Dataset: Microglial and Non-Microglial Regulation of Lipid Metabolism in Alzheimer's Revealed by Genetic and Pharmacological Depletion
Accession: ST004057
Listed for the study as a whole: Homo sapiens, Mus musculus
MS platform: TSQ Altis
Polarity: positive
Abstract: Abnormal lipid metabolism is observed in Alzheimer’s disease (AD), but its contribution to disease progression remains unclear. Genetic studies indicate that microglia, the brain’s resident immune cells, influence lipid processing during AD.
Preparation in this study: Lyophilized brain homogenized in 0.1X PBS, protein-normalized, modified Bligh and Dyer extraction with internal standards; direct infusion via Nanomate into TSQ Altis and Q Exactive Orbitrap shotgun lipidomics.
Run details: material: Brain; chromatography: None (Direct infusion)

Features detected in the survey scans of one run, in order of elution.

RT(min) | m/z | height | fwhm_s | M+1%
0.02 | 500.3 | 4.0e5 | 9 | -
0.04 | 518.4 | 3.4e5 | 5 | -
0.05 | 585.2 | 4.5e5 | 11 | -
0.08 | 551.4 | 6.9e5 | 17 | -
0.08 | 624.9 | 3.5e5 | 4 | -
0.08 | 568.9 | 3.3e5 | 5 | -
0.08 | 521.4 | 3.3e5 | 4 | -
0.09 | 557.5 | 4.6e5 | 12 | -
0.10 | 596.9 | 3.7e5 | 7 | -
0.10 | 553.9 | 3.0e5 | 4 | -
0.11 | 552.9 | 3.9e5 | 8 | -
0.11 | 869.5 | 3.4e5 | 22 | -
0.12 | 593.6 | 4.3e5 | 6 | -
0.12 | 673.7 | 3.1e5 | 6 | -
0.13 | 536.0 | 4.0e5 | 12 | -
0.14 | 824.9 | 3.4e5 | 4 | -
0.17 | 543.1 | 3.3e5 | 4 | -
0.18 | 588.4 | 3.6e5 | 11 | -
0.18 | 564.4 | 3.0e5 | 4 | -
0.19 | 556.8 | 4.3e5 | 4 | -
0.20 | 580.7 | 3.3e5 | 4 | -
0.23 | 751.5 | 6.6e5 | 15 | -
0.23 | 612.9 | 3.6e5 | 4 | -
0.23 | 720.2 | 3.3e5 | 12 | -
0.23 | 610.9 | 3.0e5 | 6 | -
0.23 | 910.4 | 2.9e5 | 17 | -
0.23 | 553.9 | 3.6e5 | 10 | -
0.23 | 943.4 | 3.2e5 | 5 | -
0.24 | 685.7 | 3.4e5 | 4 | -
0.25 | 886.5 | 3.5e5 | 17 | -
0.25 | 716.7 | 3.1e5 | 14 | -
0.26 | 555.3 | 3.7e5 | 5 | -
0.27 | 536.9 | 3.7e5 | 6 | -
0.27 | 871.1 | 3.1e5 | 5 | 75
0.27 | 582.4 | 3.1e5 | 15 | -
0.28 | 553.4 | 3.9e5 | 23 | -
0.28 | 586.0 | 3.3e5 | 8 | -
0.28 | 673.0 | 3.1e5 | 5 | -
0.28 | 629.9 | 3.1e5 | 6 | -
0.29 | 559.4 | 9.7e5 | 7 | -
0.29 | 616.0 | 3.6e5 | 2 | -
0.29 | 535.6 | 3.0e5 | 4 | -
0.30 | 511.4 | 3.8e5 | 6 | -
0.31 | 556.0 | 4.9e5 | 25 | -
0.31 | 871.6 | 3.3e5 | 15 | -
0.31 | 639.7 | 3.3e5 | 11 | -
0.31 | 888.5 | 3.1e5 | 21 | -
0.32 | 558.8 | 7.3e5 | 5 | -
0.33 | 552.5 | 3.7e5 | 3 | -
0.33 | 879.5 | 3.6e5 | 10 | -
0.33 | 603.9 | 3.0e5 | 6 | -
0.33 | 556.7 | 4.8e5 | 11 | -
0.33 | 660.8 | 3.5e5 | 6 | -
0.33 | 579.8 | 2.9e5 | 12 | -
0.34 | 928.6 | 3.6e5 | 12 | -
0.34 | 856.3 | 3.0e5 | 4 | -
0.35 | 777.3 | 3.9e5 | 3 | -
0.35 | 822.3 | 3.3e5 | 4 | -
0.35 | 914.1 | 3.2e5 | 12 | -
0.35 | 552.9 | 3.2e5 | 4 | -
0.36 | 666.9 | 3.1e5 | 3 | -
0.36 | 685.8 | 3.0e5 | 4 | -
0.37 | 805.3 | 4.6e5 | 9 | -
0.37 | 555.5 | 4.0e5 | 14 | -
0.38 | 728.7 | 3.5e5 | 10 | -
0.39 | 597.8 | 4.2e5 | 10 | -
0.39 | 651.1 | 3.9e5 | 5 | -
0.39 | 506.1 | 3.5e5 | 33 | -
0.39 | 626.6 | 3.4e5 | 4 | -
0.39 | 915.0 | 3.1e5 | 4 | -
0.39 | 621.6 | 3.0e5 | 5 | -
0.40 | 748.0 | 5.0e5 | 9 | -
0.40 | 578.7 | 3.6e5 | 15 | -
0.40 | 630.1 | 3.5e5 | 10 | -
0.41 | 646.3 | 3.7e5 | 17 | -
0.42 | 512.8 | 4.9e5 | 4 | -
0.42 | 590.4 | 4.4e5 | 26 | -
0.42 | 512.0 | 4.1e5 | 18 | -
0.42 | 629.5 | 3.7e5 | 8 | -
0.42 | 938.5 | 3.0e5 | 15 | -
0.43 | 550.1 | 5.3e5 | 5 | -
0.43 | 620.8 | 3.5e5 | 17 | -
0.43 | 990.5 | 3.3e5 | 33 | -
0.43 | 685.0 | 3.1e5 | 12 | -
0.43 | 779.2 | 5.1e5 | 9 | -
0.43 | 563.4 | 4.7e5 | 9 | -
0.43 | 540.9 | 3.7e5 | 6 | -
0.43 | 901.0 | 3.7e5 | 4 | -
0.43 | 732.1 | 3.4e5 | 6 | -
0.43 | 659.4 | 3.3e5 | 17 | -
0.43 | 587.9 | 3.2e5 | 11 | -
0.43 | 548.7 | 3.1e5 | 5 | -
0.43 | 622.9 | 2.9e5 | 11 | -
0.43 | 873.0 | 2.9e5 | 3 | -
0.44 | 594.3 | 9.1e5 | 4 | -
0.44 | 562.0 | 6.5e5 | 6 | -
0.44 | 914.6 | 4.6e5 | 17 | -
0.44 | 597.0 | 4.6e5 | 5 | -
0.44 | 662.1 | 4.0e5 | 5 | -
0.44 | 553.7 | 3.8e5 | 5 | -
